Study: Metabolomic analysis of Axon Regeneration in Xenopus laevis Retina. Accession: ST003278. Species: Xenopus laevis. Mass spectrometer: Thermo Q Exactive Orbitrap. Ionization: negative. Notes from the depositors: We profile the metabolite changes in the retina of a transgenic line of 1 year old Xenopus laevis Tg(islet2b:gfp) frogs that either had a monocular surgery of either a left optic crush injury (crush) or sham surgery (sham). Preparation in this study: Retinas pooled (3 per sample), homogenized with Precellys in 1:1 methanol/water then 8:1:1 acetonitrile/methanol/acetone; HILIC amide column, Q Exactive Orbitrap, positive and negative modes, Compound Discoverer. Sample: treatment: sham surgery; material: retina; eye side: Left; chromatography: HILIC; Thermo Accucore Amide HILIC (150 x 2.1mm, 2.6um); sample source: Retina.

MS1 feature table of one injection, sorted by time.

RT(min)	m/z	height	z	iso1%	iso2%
1.49	187.8607	3.1e5	-	-	-
1.49	159.8688	2.1e5	-	-	-
1.49	190.9282	2.0e5	-	-	-
1.49	345.1839	1.3e5	-	-	-
1.49	164.0042	1.3e5	1	3	-
1.49	193.8152	1.1e5	-	-	-
1.49	148.0067	1.1e5	-	-	-
1.49	180.8992	8.9e4	-	-	-
1.49	105.9594	8.5e4	-	-	-
1.49	80.9738	8.2e4	-	-	-
1.49	339.2335	8.1e4	1	27	-
1.49	255.8225	7.9e4	-	-	-
1.49	135.9703	7.7e4	-	-	-
1.49	170.8704	7.3e4	-	-	-
1.49	138.0047	6.6e4	-	-	-
1.49	178.8150	6.5e4	-	-	-
1.49	224.8035	6.5e4	-	-	-
1.49	176.8169	5.8e4	-	-	-
1.49	166.8327	5.3e4	-	-	-
1.49	172.8673	4.7e4	-	-	-
1.49	146.9379	4.6e4	-	-	-
1.49	256.0499	4.2e4	-	-	-
1.49	221.8005	4.0e4	-	-	-
1.49	223.7986	3.9e4	-	-	-
1.49	128.9587	3.8e4	-	-	-
1.49	123.9012	3.4e4	-	-	-
1.49	180.9726	3.3e4	-	-	-
1.49	259.8166	3.2e4	-	-	-
1.49	118.0037	3.0e4	-	-	-
1.49	102.9558	3.0e4	-	-	-
1.49	189.9313	2.9e4	-	-	-
1.49	226.8015	2.8e4	-	-	-
1.49	182.8964	2.8e4	-	-	-
1.49	235.9262	2.7e4	-	-	-
1.49	225.7957	2.6e4	-	-	-
1.49	191.8548	2.3e4	-	-	-
1.49	321.1032	2.3e4	-	-	-
1.49	121.9121	1.9e4	-	-	-
1.49	136.9090	1.8e4	-	-	-
1.49	185.8655	1.7e4	-	-	-
1.49	126.8802	1.7e4	-	-	-
1.49	248.9607	1.6e4	-	-	-
1.49	180.8119	1.5e4	-	-	-
1.49	188.9329	1.5e4	-	-	-
1.49	258.9163	1.4e4	-	-	-
1.49	248.8875	1.3e4	-	-	-
1.49	137.0236	1.3e4	-	-	-
1.49	104.9529	1.3e4	-	-	-
1.49	161.8647	1.3e4	-	-	-
1.49	129.9749	1.2e4	-	-	-
1.49	231.9317	1.2e4	-	-	-
1.49	258.0469	1.2e4	-	-	-
1.49	123.9104	1.2e4	-	-	-
1.49	214.8798	1.2e4	-	-	-
1.49	125.8983	1.0e4	-	-	-
1.49	170.9437	1.0e4	-	-	-
1.49	125.8993	1.0e4	-	-	-
1.49	228.7987	1.0e4	-	-	-
1.49	192.9287	9.3e3	-	-	-
1.51	172.0831	9.2e4	-	-	-
1.51	172.0908	7.8e4	-	-	-
1.51	172.0823	5.6e4	-	-	-
1.51	172.0629	1.4e4	-	-	-
1.51	223.0024	1.2e4	-	-	-
1.51	115.0026	1.1e4	-	-	-
1.51	512.2957	1.1e4	-	-	-
1.53	197.8024	8.9e3	-	-	-
1.56	156.0558	2.3e4	-	-	-
1.58	68.9944	4.5e4	-	-	-
1.58	138.0046	3.9e4	-	-	-
1.58	195.8049	1.0e4	-	-	-
1.60	82.9706	1.2e5	-	-	-
1.62	136.8622	3.0e5	-	-	-
1.63	173.0846	2.4e5	1	14	-
1.63	158.8460	4.3e4	-	-	-
1.63	172.1477	2.6e4	-	-	-
1.63	172.0995	1.9e4	-	-	-
1.63	172.0740	1.7e4	-	-	-
1.63	172.0650	1.1e4	-	-	-
1.63	172.1504	9.4e3	-	-	-
1.65	158.9903	3.0e5	-	-	-
1.65	128.9320	1.9e4	-	-	-
1.65	179.8618	1.2e4	-	-	-
1.65	484.2644	1.0e4	1	42	-
1.65	339.2001	1.0e4	-	-	-
1.65	87.7232	8.4e3	-	-	-
1.67	139.0011	3.9e5	1	2	-
1.67	164.8355	3.8e5	-	-	-
1.67	173.0845	3.7e5	1	9	-
1.67	381.1605	3.6e5	1	19	28
1.67	212.9789	3.3e5	1	4	-
1.67	193.8151	3.0e5	-	-	-
1.67	345.1838	2.9e5	1	22	-
1.67	257.8194	2.7e5	-	-	-
1.67	136.8611	2.7e5	-	-	-
1.67	255.8223	2.5e5	-	-	-
1.67	164.0041	1.9e5	1	4	12
1.67	205.8393	1.6e5	-	-	-
1.67	148.0066	1.5e5	-	-	-
1.67	207.8364	1.5e5	-	-	-
1.67	386.0750	1.4e5	1	18	-
1.67	231.0710	1.4e5	1	11	-
1.67	421.2271	1.4e5	1	22	4
1.67	191.0000	1.4e5	-	-	-
1.67	105.9593	1.3e5	-	-	-
1.67	305.9636	1.3e5	1	8	87
1.67	135.9701	1.1e5	-	-	-
1.67	232.1091	1.0e5	1	10	-
1.67	102.9557	1.0e5	-	-	-
1.67	138.0047	9.1e4	-	-	-
1.67	246.1249	8.4e4	1	14	-
1.67	259.8165	8.3e4	-	-	-
1.67	92.9269	8.0e4	-	-	-
1.67	250.1118	7.6e4	1	18	34
1.67	180.8780	6.8e4	-	-	-
1.67	168.9887	6.8e4	-	-	-
1.67	264.1357	6.7e4	1	16	-
1.67	222.0801	6.6e4	1	17	31
1.67	142.8958	6.5e4	-	-	-
1.67	158.8459	6.3e4	-	-	-
1.67	236.0959	6.3e4	-	-	-
1.67	128.9586	6.2e4	-	-	-
1.67	256.0497	5.9e4	-	-	-
1.67	206.0125	5.6e4	-	-	-
1.67	180.9726	5.4e4	-	-	-
1.67	300.0969	5.4e4	1	14	-
1.67	594.3226	5.4e4	1	34	-
1.67	180.8990	5.3e4	-	-	-
1.67	209.8335	5.0e4	-	-	-
1.67	118.0036	4.9e4	-	-	-
1.67	194.9882	4.8e4	-	-	-
1.67	82.9529	4.8e4	-	-	-
1.67	170.8702	4.8e4	-	-	-
1.67	160.8429	4.8e4	-	-	-
1.67	94.9240	4.6e4	-	-	-
1.67	228.9939	4.3e4	-	-	-
1.67	219.0906	4.2e4	-	-	-
1.67	309.9586	4.1e4	-	-	-
1.67	123.9011	3.9e4	-	-	-
1.67	107.9927	3.8e4	-	-	-
1.67	190.0037	3.7e4	-	-	-
1.67	209.0614	3.7e4	-	-	-
1.67	298.9433	3.6e4	-	-	-
1.67	220.8141	3.5e4	-	-	-
1.67	104.9528	3.4e4	-	-	-
1.67	119.9460	3.4e4	-	-	-
1.67	172.8672	3.3e4	-	-	-
1.67	336.0782	3.3e4	-	-	-
1.67	287.1517	3.3e4	1	19	-
1.67	321.1031	3.3e4	-	-	-
1.67	167.8361	3.2e4	-	-	-
1.67	163.8387	3.0e4	-	-	-
1.67	117.0183	3.0e4	-	-	-
1.67	89.0232	3.0e4	-	-	-
1.67	418.0813	2.8e4	1	17	-
1.67	144.8941	2.7e4	-	-	-
1.67	121.0033	2.6e4	-	-	-
1.67	129.9749	2.6e4	-	-	-
1.67	238.0931	2.5e4	-	-	-
1.67	115.0027	2.5e4	-	-	-
1.67	169.8329	2.5e4	-	-	-
1.67	218.8170	2.5e4	-	-	-
1.67	126.9349	2.4e4	-	-	-
1.67	423.2078	2.3e4	-	-	-
1.67	144.9765	2.3e4	-	-	-
1.67	98.9056	2.3e4	-	-	-
1.67	258.0467	2.2e4	-	-	-
1.67	131.0354	2.1e4	-	-	-
1.67	387.2311	2.1e4	-	-	-
1.67	146.9378	2.1e4	-	-	-
1.67	241.7581	2.0e4	-	-	-
1.67	512.3287	1.9e4	-	-	-
1.67	117.0196	1.9e4	-	-	-
1.67	441.6817	1.9e4	-	-	-
1.67	256.8221	1.9e4	-	-	-
1.67	258.9849	1.8e4	-	-	-
1.67	231.9316	1.8e4	-	-	-
1.67	158.0716	1.8e4	-	-	-
1.67	144.9226	1.8e4	-	-	-
1.67	118.9298	1.8e4	-	-	-
1.67	189.9311	1.8e4	-	-	-
1.67	84.9500	1.6e4	-	-	-
1.67	258.8193	1.6e4	-	-	-
1.67	325.1846	1.6e4	-	-	-
1.67	108.9009	1.6e4	-	-	-
1.67	279.0561	1.6e4	-	-	-
1.67	182.8962	1.6e4	-	-	-
1.67	249.0995	1.5e4	-	-	-
1.67	253.8270	1.5e4	-	-	-
1.67	108.9345	1.4e4	-	-	-
1.67	373.2152	1.4e4	-	-	-
1.67	138.0187	1.4e4	-	-	-
1.67	180.8757	1.4e4	-	-	-
1.67	443.6789	1.4e4	-	-	-
1.67	170.9435	1.4e4	-	-	-
1.67	359.1996	1.4e4	-	-	-
1.67	152.9247	1.4e4	-	-	-
1.67	88.0027	1.3e4	-	-	-
1.67	395.1762	1.3e4	-	-	-
1.67	243.7553	1.3e4	-	-	-
